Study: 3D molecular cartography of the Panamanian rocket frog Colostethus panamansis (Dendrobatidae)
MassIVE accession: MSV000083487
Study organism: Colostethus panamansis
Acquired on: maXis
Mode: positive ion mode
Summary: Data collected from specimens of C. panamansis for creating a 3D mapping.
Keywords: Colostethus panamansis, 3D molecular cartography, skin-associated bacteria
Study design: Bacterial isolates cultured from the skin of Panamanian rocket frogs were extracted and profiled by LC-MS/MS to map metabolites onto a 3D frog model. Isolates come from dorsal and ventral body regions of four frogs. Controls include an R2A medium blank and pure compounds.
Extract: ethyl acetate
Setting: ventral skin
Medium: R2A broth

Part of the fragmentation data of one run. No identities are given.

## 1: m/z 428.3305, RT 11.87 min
n	m/z	height [%]
1	95.0879	67
2	97.1049	46
3	109.1000	100
4	111.0485	47
5	121.0974	64
6	125.1067	43
7	131.0836	30
8	148.1274	30
9	151.1125	32
10	153.0071	33
11	179.1019	31
12	232.0318	37
13	234.2296	42
14	235.1226	33
15	237.0993	42
16	249.2197	55
17	284.1816	35
18	291.1696	32
19	298.1594	36
20	309.3174	36
21	316.0382	31
22	316.1941	41
23	319.3097	47
24	336.3307	60
25	365.1329	31
26	375.2068	36
27	408.1913	39
28	411.9753	33

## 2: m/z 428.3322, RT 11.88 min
n	m/z	height [%]
1	95.0861	41
2	97.1029	45
3	106.0683	52
4	110.1053	59
5	121.0620	41
6	121.1007	51
7	133.0857	53
8	141.1293	43
9	148.1192	41
10	168.0663	42
11	168.1483	45
12	173.0106	39
13	174.0165	56
14	196.0199	53
15	209.1886	58
16	211.0963	61
17	221.1285	50
18	231.0538	41
19	241.0484	43
20	257.1009	54
21	270.1588	40
22	273.2525	40
23	302.2980	62
24	319.3020	100
25	337.1834	45
26	366.1879	50
27	382.1799	51
28	387.1754	41

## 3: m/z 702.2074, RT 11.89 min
n	m/z	height [%]
1	167.0566	8
2	223.0630	69
3	224.0673	8
4	225.0448	50
5	226.0483	7
6	281.0545	27
7	285.0129	27
8	286.0039	13
9	297.0803	26
10	299.0602	44
11	300.0705	13
12	301.0578	7
13	303.0239	12
14	341.0171	7
15	355.0680	100
16	356.0708	35
17	357.0596	25
18	359.0286	61
19	360.0288	15
20	371.0995	23
21	372.0999	14
22	373.0818	11
23	393.2531	7
24	429.0942	31
25	430.0925	10
26	431.0753	7
27	431.0966	10
28	563.5051	22

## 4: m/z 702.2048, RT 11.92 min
n	m/z	height [%]
1	133.0890	14
2	167.0544	16
3	177.1094	17
4	223.0604	61
5	225.0422	44
6	267.0014	19
7	268.9754	14
8	281.0540	15
9	285.0056	49
10	297.0753	16
11	299.0620	88
12	300.0690	11
13	327.1453	12
14	341.0192	16
15	344.9835	12
16	355.0690	100
17	356.0707	77
18	357.0673	22
19	359.0276	63
20	360.0275	14
21	361.0275	13
22	371.1025	25
23	372.0944	26
24	373.0815	16
25	429.0831	37
26	430.0927	13
27	561.4861	12
28	563.4996	14

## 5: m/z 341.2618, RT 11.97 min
n	m/z	height [%]
1	97.0529	6
2	131.0873	6
3	137.0598	7
4	139.0594	6
5	139.0774	6
6	146.0582	7
7	159.1200	8
8	161.0731	6
9	179.1135	6
10	186.1185	6
11	188.0738	10
12	193.1063	9
13	195.0570	6
14	195.0728	8
15	209.1209	6
16	210.1063	6
17	215.1865	10
18	235.1023	6
19	239.1069	6
20	240.1342	11
21	251.2538	6
22	253.1179	8
23	266.1256	6
24	284.1823	7
25	295.1727	8
26	339.1818	9
27	339.2327	11
28	341.2658	100

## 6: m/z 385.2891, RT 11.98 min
n	m/z	height [%]
1	97.1032	6
2	101.0797	6
3	109.0979	8
4	112.0723	6
5	121.0299	5
6	121.0682	5
7	133.0829	6
8	135.0756	9
9	151.1530	5
10	156.9586	5
11	180.0767	7
12	194.0956	5
13	214.1005	6
14	226.1632	8
15	271.0666	8
16	271.1959	6
17	279.1742	6
18	281.0130	6
19	282.0673	5
20	283.1488	9
21	287.1605	9
22	307.2281	10
23	324.0879	5
24	349.3047	7
25	369.7067	6
26	370.1043	6
27	383.2967	9
28	385.2912	100

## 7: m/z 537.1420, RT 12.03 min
n	m/z	height [%]
1	167.0509	10
2	223.0573	11
3	225.0405	29
4	225.0756	9
5	226.0455	6
6	266.9962	8
7	281.0496	6
8	281.3014	8
9	282.2770	100
10	283.0276	7
11	283.2839	26
12	284.0338	6
13	285.0115	36
14	286.0090	14
15	299.0578	31
16	299.3087	23
17	300.0591	9
18	303.0167	28
19	309.1668	6
20	355.0714	47
21	356.0677	15
22	357.0636	8
23	359.0257	9
24	374.0834	8
25	461.2756	12
26	462.2721	7
27	485.3078	10
28	486.3119	7

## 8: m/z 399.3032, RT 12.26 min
n	m/z	height [%]
1	116.0180	3
2	121.1007	4
3	125.0570	2
4	125.0877	3
5	129.9888	3
6	161.0645	3
7	167.0974	2
8	190.0499	2
9	195.1239	3
10	198.0769	3
11	200.0779	2
12	205.0732	2
13	206.1078	2
14	208.0341	2
15	210.0763	2
16	217.1388	2
17	218.9584	2
18	223.8693	3
19	224.1325	2
20	243.0694	3
21	249.1096	3
22	262.1560	3
23	291.1623	7
24	303.1324	3
25	336.2319	14
26	384.2673	2
27	397.3457	4
28	399.3076	100

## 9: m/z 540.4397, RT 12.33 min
n	m/z	height [%]
1	109.1012	6
2	127.0502	6
3	133.0845	12
4	149.0673	5
5	154.0843	6
6	155.1017	5
7	168.0620	7
8	177.1133	8
9	195.1151	6
10	234.0249	5
11	239.1445	6
12	240.1523	5
13	255.2514	5
14	256.0029	5
15	263.0686	6
16	281.2926	8
17	282.2773	100
18	282.3456	5
19	283.2797	24
20	285.0533	5
21	285.1252	9
22	299.3047	17
23	327.2103	16
24	379.0523	5
25	461.2758	15
26	485.2996	10
27	496.2093	6
28	538.6113	5

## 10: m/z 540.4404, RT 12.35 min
n	m/z	height [%]
1	127.1135	4
2	133.0791	9
3	177.1078	6
4	217.1097	5
5	243.1265	4
6	271.1013	5
7	281.2974	18
8	282.2773	100
9	283.2820	29
10	286.0388	9
11	291.2232	4
12	294.0994	5
13	299.3043	16
14	310.3186	5
15	327.0231	5
16	327.1960	12
17	429.0287	4
18	461.2736	15
19	462.2760	6
20	485.3069	11
21	486.3141	4
22	537.2072	7
23	538.5369	4
24	538.5998	6

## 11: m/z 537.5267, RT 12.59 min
n	m/z	height [%]
1	281.2925	14
2	282.2793	100
3	283.2838	13
4	299.3056	20
5	300.3055	6
6	461.2690	4

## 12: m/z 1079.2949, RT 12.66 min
n	m/z	height [%]
1	223.0639	20
2	285.0058	15
3	297.0801	14
4	298.0824	13
5	299.0629	33
6	300.0622	28
7	301.0611	20
8	355.0689	100
9	356.0711	63
10	357.0678	83
11	358.0703	40
12	359.0290	28
13	359.0604	17
14	360.0287	30
15	361.0253	24
16	371.1015	47
17	372.1015	46
18	373.0976	63
19	374.1007	26
20	375.0952	12
21	429.0892	29
22	430.0890	22
23	431.0856	31
24	432.0843	20
25	445.1164	12
26	446.1204	15
27	447.1166	23
28	1077.2494	14

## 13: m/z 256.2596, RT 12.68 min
n	m/z	height [%]
1	110.0954	8
2	111.0509	12
3	133.0833	7
4	136.0734	8
5	140.1066	7
6	153.1069	6
7	155.0675	30
8	156.1008	7
9	165.0550	6
10	167.0644	6
11	172.0852	9
12	189.0545	7
13	199.1216	6
14	210.1135	11
15	212.1251	22
16	212.1736	5
17	213.1251	9
18	228.1186	6
19	229.1808	6
20	254.1416	6
21	256.2623	100

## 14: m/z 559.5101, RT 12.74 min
n	m/z	height [%]
1	100.1091	4
2	114.0519	4
3	119.0457	5
4	124.0831	4
5	136.0592	4
6	142.0872	3
7	154.0512	4
8	166.1669	4
9	166.9526	4
10	167.0804	4
11	181.0883	6
12	191.1817	4
13	193.0808	4
14	210.0854	5
15	221.1172	4
16	281.0607	4
17	282.0113	3
18	284.9957	4
19	313.2645	3
20	353.0575	4
21	367.2139	5
22	459.2137	4
23	513.5621	3
24	514.3521	3
25	515.2621	4
26	517.1838	4
27	556.4727	4
28	559.5137	100

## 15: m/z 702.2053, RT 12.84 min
n	m/z	height [%]
1	149.0423	7
2	167.0563	12
3	223.0635	37
4	224.0625	9
5	225.0427	21
6	226.0437	6
7	281.0527	12
8	285.0109	27
9	287.0055	7
10	297.0797	9
11	299.0604	62
12	300.0593	16
13	301.0643	12
14	303.0205	8
15	341.0215	11
16	343.0117	6
17	355.0706	100
18	356.0684	35
19	357.0678	25
20	359.0291	47
21	360.0285	19
22	361.0309	7
23	371.0984	25
24	372.1007	8
25	429.0888	21
26	430.0887	12
27	431.0863	7
28	445.1238	7

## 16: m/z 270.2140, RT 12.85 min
n	m/z	height [%]
1	96.0782	7
2	98.0611	6
3	112.0785	10
4	120.0798	6
5	126.0879	5
6	127.0891	6
7	128.0662	5
8	140.1060	36
9	148.0849	9
10	164.1051	5
11	167.1194	21
12	168.1049	42
13	169.0809	7
14	207.1480	20
15	210.0185	5
16	212.1296	7
17	216.1167	5
18	224.1298	6
19	225.1246	6
20	225.1586	100
21	226.1480	14
22	227.1582	11
23	241.1173	6
24	245.1221	6
25	268.2253	4
26	270.2117	11

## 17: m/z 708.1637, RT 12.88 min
n	m/z	height [%]
1	223.0626	51
2	224.0648	29
3	225.0661	43
4	299.0666	49
5	300.0659	28
6	301.0621	31
7	302.0567	20
8	355.0732	67
9	356.0727	71
10	357.0672	100
11	358.0650	59
12	359.0236	26
13	359.0730	22
14	360.0262	20
15	361.0233	32
16	362.0256	23
17	371.1005	23
18	372.1038	26
19	373.0953	60
20	374.1059	33
21	375.0937	18
22	429.0869	17
23	430.0822	19
24	431.0850	45
25	432.0884	36
26	447.1186	19
27	448.1152	24
28	708.1645	66

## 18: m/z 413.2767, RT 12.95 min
n	m/z	height [%]
1	135.0396	28
2	150.0238	53
3	155.0350	33
4	164.0701	42
5	181.0999	32
6	183.0211	42
7	184.0650	51
8	189.0183	52
9	190.0854	31
10	191.1823	28
11	193.0823	36
12	209.0847	39
13	209.1206	34
14	217.0874	36
15	254.0970	32
16	259.0000	32
17	273.8098	36
18	275.1481	39
19	289.1434	29
20	291.1799	41
21	293.1848	31
22	301.1472	56
23	302.0776	33
24	304.1585	37
25	326.1429	39
26	335.1831	35
27	355.2845	100
28	411.2718	31

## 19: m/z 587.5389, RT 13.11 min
n	m/z	height [%]
1	109.0678	6
2	121.0991	7
3	134.0828	7
4	142.1166	7
5	175.0531	7
6	209.1881	7
7	223.0789	7
8	225.0691	6
9	240.1344	6
10	251.1191	7
11	255.1524	6
12	304.1369	6
13	308.2887	7
14	328.2102	8
15	335.9727	8
16	341.2319	6
17	342.1055	6
18	357.1382	9
19	363.1765	8
20	370.0773	6
21	432.0760	8
22	433.1020	6
23	487.3752	6
24	531.3843	7
25	566.9987	7
26	585.2543	7
27	585.3428	6
28	587.5470	100

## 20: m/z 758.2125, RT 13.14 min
n	m/z	height [%]
1	149.0441	9
2	167.0537	62
3	184.0713	8
4	221.0811	8
5	225.0436	27
6	226.0430	8
7	239.0979	35
8	240.0995	16
9	281.0521	21
10	283.0444	9
11	299.0609	100
12	300.0691	24
13	301.0609	17
14	341.0159	17
15	344.9749	17
16	355.0716	32
17	356.0622	17
18	359.0250	41
19	360.0241	23
20	361.0345	18
21	373.0749	11
22	415.0394	24
23	416.0351	12
24	429.0824	28
25	430.0895	14
26	503.1144	18
27	504.1005	17
28	505.1041	12

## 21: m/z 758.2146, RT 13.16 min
n	m/z	height [%]
1	149.0408	9
2	167.0546	44
3	168.0532	8
4	169.0569	10
5	221.0842	10
6	225.0462	9
7	239.0950	49
8	240.0945	9
9	281.0522	29
10	285.0038	8
11	299.0612	100
12	300.0609	17
13	301.0610	10
14	341.0174	14
15	344.9740	11
16	355.0684	38
17	356.0733	16
18	357.0636	11
19	359.0255	71
20	360.0286	21
21	361.0250	17
22	415.0349	41
23	416.0369	11
24	417.0315	9
25	429.0914	34
26	430.0846	16
27	431.0964	9
28	503.1065	34

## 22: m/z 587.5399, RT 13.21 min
n	m/z	height [%]
1	117.0577	81
2	123.1188	68
3	133.0990	96
4	159.1477	76
5	165.1166	89
6	171.0756	85
7	209.1826	66
8	210.1081	81
9	233.0414	88
10	254.1072	80
11	255.0370	84
12	262.0545	100
13	267.1403	89
14	308.0451	63
15	311.1391	66
16	311.3570	72
17	319.9066	66
18	333.1488	66
19	457.1778	64
20	464.1655	80
21	470.1877	73
22	531.4478	74
23	558.0280	96

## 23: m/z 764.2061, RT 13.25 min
n	m/z	height [%]
1	149.0423	23
2	167.0550	61
3	225.0422	47
4	226.0444	19
5	227.0425	23
6	239.0964	53
7	240.0966	32
8	241.0934	26
9	283.0495	25
10	299.0629	94
11	300.0634	49
12	301.0585	100
13	302.0587	25
14	343.0143	20
15	346.9733	18
16	355.0701	27
17	356.0753	17
18	357.0677	43
19	359.0286	48
20	360.0273	40
21	361.0276	58
22	362.0261	26
23	415.0352	17
24	417.0326	33
25	418.0330	19
26	431.0811	33
27	505.1039	16
28	506.1098	16

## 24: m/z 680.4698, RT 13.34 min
n	m/z	height [%]
1	133.1028	4
2	305.1594	4
3	439.2007	15
4	495.2650	95
5	496.2649	30
6	497.2662	7
7	551.3262	100
8	552.3329	34
9	553.3364	10
10	607.3919	57
11	608.3930	45
12	609.4016	14
13	663.4474	31
14	664.4512	14

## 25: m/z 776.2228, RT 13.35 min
n	m/z	height [%]
1	167.0571	8
2	223.0631	32
3	224.0678	6
4	225.0438	12
5	239.0970	5
6	266.9998	6
7	281.0514	11
8	285.0096	18
9	286.0101	5
10	297.0828	8
11	299.0617	43
12	300.0603	19
13	301.0573	6
14	341.0214	7
15	355.0703	100
16	356.0703	32
17	357.0681	19
18	358.0719	6
19	359.0302	51
20	360.0294	15
21	361.0283	8
22	371.1003	30
23	372.0995	9
24	373.0798	9
25	415.0426	8
26	429.0892	21
27	430.0871	9
28	445.1203	11

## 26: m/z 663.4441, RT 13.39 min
n	m/z	height [%]
1	123.1210	4
2	217.0815	4
3	229.1106	5
4	233.1096	4
5	295.1913	5
6	312.9630	5
7	383.1467	9
8	410.0145	6
9	439.2047	32
10	440.2138	9
11	456.1582	4
12	495.2671	100
13	496.2682	26
14	497.2645	7
15	551.3294	42
16	552.3354	16
17	553.3151	4
18	605.0018	4
19	607.3915	39
20	608.3927	14
21	661.4268	5
22	661.5106	6
23	663.4493	10

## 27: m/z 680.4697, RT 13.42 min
n	m/z	height [%]
1	439.2025	32
2	495.2632	84
3	496.2674	26
4	497.2716	7
5	551.3278	100
6	552.3333	24
7	553.3441	5
8	607.3907	77
9	608.3970	33
10	609.3995	6
11	663.4550	41
12	664.4555	21
13	665.4573	6

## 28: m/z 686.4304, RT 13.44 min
n	m/z	height [%]
1	115.0737	3
2	175.1411	2
3	183.1757	3
4	202.0228	4
5	210.9913	2
6	225.0538	4
7	300.0884	3
8	324.0673	3
9	337.0555	2
10	339.1339	2
11	346.0176	4
12	356.0748	3
13	359.0178	2
14	377.4133	2
15	410.1820	3
16	423.2573	2
17	429.1012	3
18	432.1987	2
19	447.2983	2
20	465.2318	2
21	485.2885	3
22	495.4154	2
23	523.4734	2
24	591.2994	4
25	611.3854	3
26	666.4832	3
27	683.4609	2
28	686.4375	100

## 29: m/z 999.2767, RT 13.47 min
n	m/z	height [%]
1	149.0430	10
2	167.0554	6
3	223.0634	11
4	225.0349	6
5	239.0962	8
6	281.0498	10
7	285.0123	11
8	297.0761	6
9	299.0599	36
10	300.0609	11
11	301.0608	7
12	341.0220	6
13	355.0699	100
14	356.0706	37
15	357.0693	21
16	359.0281	30
17	360.0233	9
18	361.0297	7
19	371.1024	52
20	372.1027	14
21	373.0922	14
22	429.0912	29
23	430.0829	12
24	431.0840	7
25	445.1203	13
26	446.1136	6
27	447.1165	7
28	503.1053	8

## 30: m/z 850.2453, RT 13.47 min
n	m/z	height [%]
1	114.1250	5
2	149.0418	5
3	167.0474	6
4	223.0633	22
5	225.0462	21
6	281.0528	12
7	285.0050	19
8	286.0091	6
9	287.0119	5
10	299.0575	29
11	300.0598	14
12	301.0568	8
13	303.0299	5
14	339.0282	5
15	355.0682	100
16	356.0714	32
17	357.0701	12
18	359.0292	45
19	360.0307	18
20	361.0308	5
21	371.1025	48
22	372.0996	11
23	373.1117	6
24	429.0847	21
25	430.0871	10
26	445.1191	21
27	447.1227	5
28	475.2978	6

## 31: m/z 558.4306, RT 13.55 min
n	m/z	height [%]
1	109.0637	15
2	111.0363	13
3	114.0522	27
4	132.0683	20
5	199.0759	13
6	209.1992	13
7	217.1006	20
8	226.2127	16
9	234.1165	18
10	237.1061	20
11	242.1065	14
12	255.2439	12
13	263.0536	14
14	265.0746	16
15	286.0070	17
16	303.0677	14
17	304.1451	13
18	311.0560	14
19	322.2342	42
20	323.2394	26
21	340.2448	100
22	341.2460	19
23	350.0833	13
24	358.2585	55
25	383.2139	13
26	391.2418	13
27	422.2315	13
28	522.2023	12

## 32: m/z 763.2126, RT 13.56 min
n	m/z	height [%]
1	149.0468	19
2	167.0546	40
3	168.0564	22
4	221.0844	15
5	225.0393	16
6	227.0371	17
7	239.0941	46
8	240.0984	26
9	281.0518	21
10	299.0627	100
11	300.0630	58
12	301.0615	58
13	302.0597	25
14	345.9778	16
15	355.0710	21
16	356.0698	21
17	357.0691	24
18	359.0301	49
19	360.0285	28
20	361.0270	39
21	415.0327	20
22	416.0329	25
23	417.0387	33
24	429.0869	18
25	430.0886	18
26	431.0869	26
27	504.1078	17
28	505.1053	22

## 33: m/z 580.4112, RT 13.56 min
n	m/z	height [%]
1	97.0667	7
2	100.0807	8
3	151.0672	5
4	153.0852	6
5	181.1426	8
6	200.0339	5
7	208.1103	6
8	209.1202	5
9	214.1489	10
10	233.0773	6
11	239.1722	7
12	244.2268	7
13	282.2744	9
14	284.0840	6
15	286.9659	7
16	291.1685	8
17	313.3232	7
18	339.9857	7
19	365.2329	6
20	373.2083	5
21	380.2414	29
22	400.2366	6
23	401.2332	8
24	402.1277	6
25	430.0343	8
26	537.5264	6
27	578.6687	10
28	580.4187	100

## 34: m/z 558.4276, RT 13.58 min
n	m/z	height [%]
1	102.0938	10
2	114.0556	28
3	121.0604	10
4	132.0628	38
5	138.0416	11
6	138.0589	9
7	146.0573	10
8	150.0726	9
9	151.0781	9
10	152.0366	11
11	184.0705	9
12	191.1772	21
13	208.9748	12
14	209.1926	46
15	226.2182	11
16	267.1193	10
17	280.2275	9
18	281.2345	11
19	314.2257	11
20	316.1454	10
21	322.2409	81
22	339.1569	9
23	340.0116	12
24	340.2470	100
25	341.4141	10
26	342.2603	11
27	358.2584	20
28	390.1654	9

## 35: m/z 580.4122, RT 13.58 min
n	m/z	height [%]
1	97.0671	5
2	115.0768	6
3	116.0668	6
4	137.0508	6
5	210.0238	5
6	210.1200	7
7	215.1111	7
8	227.1352	5
9	249.1117	5
10	263.1031	5
11	263.1946	6
12	282.2770	12
13	288.1440	5
14	290.0461	6
15	299.3026	6
16	317.3869	5
17	333.2103	7
18	352.1461	6
19	379.1709	5
20	380.2395	18
21	381.2463	12
22	419.1535	5
23	521.2308	5
24	537.5423	6
25	544.2131	6
26	546.1615	6
27	578.6530	7
28	580.4166	100

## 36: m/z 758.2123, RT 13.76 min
n	m/z	height [%]
1	102.1287	5
2	149.0441	8
3	167.0541	29
4	221.0841	5
5	225.0423	14
6	227.0302	6
7	239.0946	25
8	240.0980	10
9	281.0478	11
10	295.1017	8
11	299.0596	100
12	300.0638	23
13	313.1169	6
14	344.9778	12
15	355.0708	27
16	356.0851	7
17	357.0653	7
18	359.0266	51
19	360.0275	7
20	361.0280	11
21	415.0358	29
22	416.0448	7
23	417.0438	7
24	429.0903	21
25	430.0831	9
26	431.0904	6
27	503.1023	12
28	504.1070	13

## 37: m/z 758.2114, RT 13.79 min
n	m/z	height [%]
1	115.0768	7
2	149.0446	17
3	167.0554	38
4	168.0540	8
5	221.0841	19
6	223.0676	7
7	225.0396	16
8	239.0951	45
9	281.0496	25
10	285.0089	8
11	299.0607	100
12	300.0612	32
13	301.0559	15
14	344.9910	8
15	346.9729	11
16	355.0721	26
17	356.0703	11
18	359.0251	54
19	360.0270	23
20	361.0264	11
21	415.0421	23
22	416.0341	14
23	417.0247	7
24	429.0886	16
25	430.0907	6
26	431.0812	7
27	503.1041	20
28	505.1065	14

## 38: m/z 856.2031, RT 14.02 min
n	m/z	height [%]
1	104.0157	12
2	224.0616	13
3	225.0684	15
4	228.0307	13
5	285.0114	39
6	297.0866	32
7	299.0635	24
8	299.1228	11
9	300.0642	28
10	301.0525	14
11	302.0559	15
12	341.0093	14
13	355.0646	39
14	356.0689	67
15	357.0612	68
16	358.0665	25
17	359.0327	30
18	360.0280	20
19	361.0196	38
20	362.0251	19
21	372.0975	12
22	373.0943	24
23	374.0950	12
24	375.0956	14
25	430.0792	12
26	431.0898	21
27	433.0852	13
28	856.2157	100

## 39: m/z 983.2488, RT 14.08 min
n	m/z	height [%]
1	223.0717	10
2	225.0454	10
3	278.1352	7
4	281.0519	12
5	285.0111	17
6	286.0125	10
7	297.0824	7
8	299.0638	26
9	300.0681	17
10	342.0136	8
11	355.0698	100
12	356.0662	29
13	357.0730	20
14	359.0371	33
15	360.0220	7
16	371.0960	40
17	372.1045	13
18	373.1038	15
19	374.1053	9
20	375.0722	11
21	376.0750	7
22	415.0368	7
23	429.0849	16
24	430.0956	8
25	431.0769	7
26	445.1248	35
27	446.1217	19
28	447.1120	8

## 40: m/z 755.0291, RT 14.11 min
n	m/z	height [%]
1	132.9924	44
2	176.0728	51
3	186.1218	100
4	208.0208	65
5	215.1443	79
6	216.9256	91
7	226.9543	63
8	233.1741	79
9	241.1035	47
10	251.0312	51
11	251.1929	46
12	255.1668	53
13	264.8633	50
14	291.2267	51
15	308.0097	60
16	311.0117	58
17	327.9841	48
18	420.8851	47
19	422.8923	45
20	424.1380	69
21	428.8257	46
22	446.0111	47
23	487.3114	64
24	505.3373	50
25	520.8885	49
26	577.3250	45
27	621.5662	45
28	689.0266	46

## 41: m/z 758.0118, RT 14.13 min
n	m/z	height [%]
1	173.0703	8
2	175.1328	14
3	186.1243	13
4	215.1422	7
5	216.9237	31
6	226.0513	7
7	226.9496	39
8	233.1706	13
9	248.0018	7
10	282.9802	9
11	300.9880	6
12	314.0354	7
13	363.0030	7
14	378.9042	7
15	400.8403	7
16	420.8895	29
17	430.8636	7
18	430.9117	10
19	432.5199	7
20	433.9402	8
21	488.8735	7
22	641.5149	7
23	679.4562	9
24	717.3073	7
25	754.5079	8
26	755.4403	8
27	756.4941	11
28	758.0125	100

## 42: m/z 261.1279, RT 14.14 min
n	m/z	height [%]
1	129.0644	4
2	136.0838	6
3	136.1140	6
4	141.1231	5
5	156.9439	4
6	178.0913	5
7	189.0922	7
8	202.1395	4
9	203.1436	5
10	205.1161	4
11	213.0966	4
12	217.1332	4
13	218.1441	4
14	226.2567	4
15	246.1320	5
16	261.1292	100

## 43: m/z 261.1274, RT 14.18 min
n	m/z	height [%]
1	109.0615	66
2	136.0896	59
3	150.1364	47
4	161.1161	62
5	162.1020	62
6	173.1116	100
7	177.1115	64
8	193.1180	43
9	197.1173	52
10	220.1296	55
11	232.0769	45
12	245.1510	49
13	259.1655	47

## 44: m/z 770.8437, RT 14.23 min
n	m/z	height [%]
1	158.9631	13
2	226.9510	100
3	294.9383	7
4	362.9250	25
5	430.9122	15

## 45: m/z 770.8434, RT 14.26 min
n	m/z	height [%]
1	158.9637	15
2	226.9507	100
3	294.9381	8
4	362.9266	27
5	430.9103	14

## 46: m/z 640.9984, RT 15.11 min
n	m/z	height [%]
1	152.0537	100
2	185.0550	58
3	227.0955	69
4	236.0771	70
5	245.1294	68
6	245.1809	68
7	247.0853	90
8	298.1223	59
9	333.7014	69
10	383.3399	79
11	412.1653	57
12	502.2515	60
13	504.3028	61
14	529.2528	56
15	546.1229	56
16	562.9694	76
17	572.9542	73
18	576.0042	56
19	579.3095	67
20	583.8336	63
21	587.1881	68
22	596.0414	72
23	596.6203	84
24	602.0347	94
25	603.0385	70
26	613.7397	58
27	617.8692	97
28	620.1233	56

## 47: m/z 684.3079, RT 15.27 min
n	m/z	height [%]
1	136.0580	11
2	145.0755	8
3	152.0587	15
4	152.0815	8
5	177.0031	8
6	211.1469	12
7	224.0813	9
8	250.1504	8
9	371.1474	8
10	381.0982	12
11	414.1979	8
12	415.1271	10
13	451.9401	9
14	460.5135	10
15	482.9597	10
16	486.9131	8
17	487.7788	13
18	493.9473	10
19	505.2177	10
20	519.9990	9
21	534.3831	9
22	538.7654	11
23	540.0156	19
24	540.2428	12
25	567.2368	8
26	576.3925	10
27	622.0297	100
28	623.0422	23

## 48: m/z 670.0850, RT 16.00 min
n	m/z	height [%]
1	126.0546	5
2	136.0669	7
3	144.0668	6
4	152.0567	100
5	153.0591	11
6	156.0700	8
7	171.0769	5
8	171.1142	5
9	271.0880	8
10	302.1252	6
11	325.1599	8
12	409.7733	5
13	416.2044	7
14	468.9302	5
15	483.1493	7
16	513.5049	6
17	521.4963	6
18	530.4919	5
19	552.3038	5
20	566.9727	6
21	575.2852	6
22	590.2566	5
23	606.2901	6
24	611.2266	5
25	622.0311	33
26	623.0275	6
27	647.5745	6
28	651.8309	7

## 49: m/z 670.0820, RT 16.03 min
n	m/z	height [%]
1	97.0300	6
2	112.0502	8
3	152.0562	100
4	152.1348	6
5	153.0584	19
6	154.0767	6
7	165.0968	6
8	170.0667	7
9	180.1043	7
10	192.1026	6
11	215.0805	7
12	298.1124	6
13	363.1567	7
14	389.4570	7
15	429.7766	6
16	474.7037	6
17	486.7249	7
18	492.5030	6
19	496.6781	7
20	547.1776	6
21	557.6685	8
22	561.2589	6
23	615.3055	6
24	622.0345	26
25	623.0296	6
26	626.6217	6
27	636.2649	6
28	650.5297	6

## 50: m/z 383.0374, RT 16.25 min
n	m/z	height [%]
1	110.0698	10
2	120.9680	19
3	129.0989	12
4	139.0900	7
5	152.0561	100
6	153.0430	21
7	165.0618	9
8	174.0375	30
9	180.1444	8
10	214.9789	7
11	225.1124	9
12	228.1321	11
13	234.9961	8
14	236.0995	7
15	256.9705	7
16	269.9816	9
17	287.9797	42
18	288.9926	7
19	289.9832	7
20	292.0057	7
21	296.1423	11
22	305.9915	25
23	306.9973	7
24	323.9968	10
25	330.2044	9
26	349.8704	9
27	360.1505	8
28	363.7576	10

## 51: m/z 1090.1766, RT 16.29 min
n	m/z	height [%]
1	152.0557	53
2	364.0627	100
3	365.0677	15
4	386.0506	10
5	727.1191	37
6	728.1263	14
7	729.1014	8
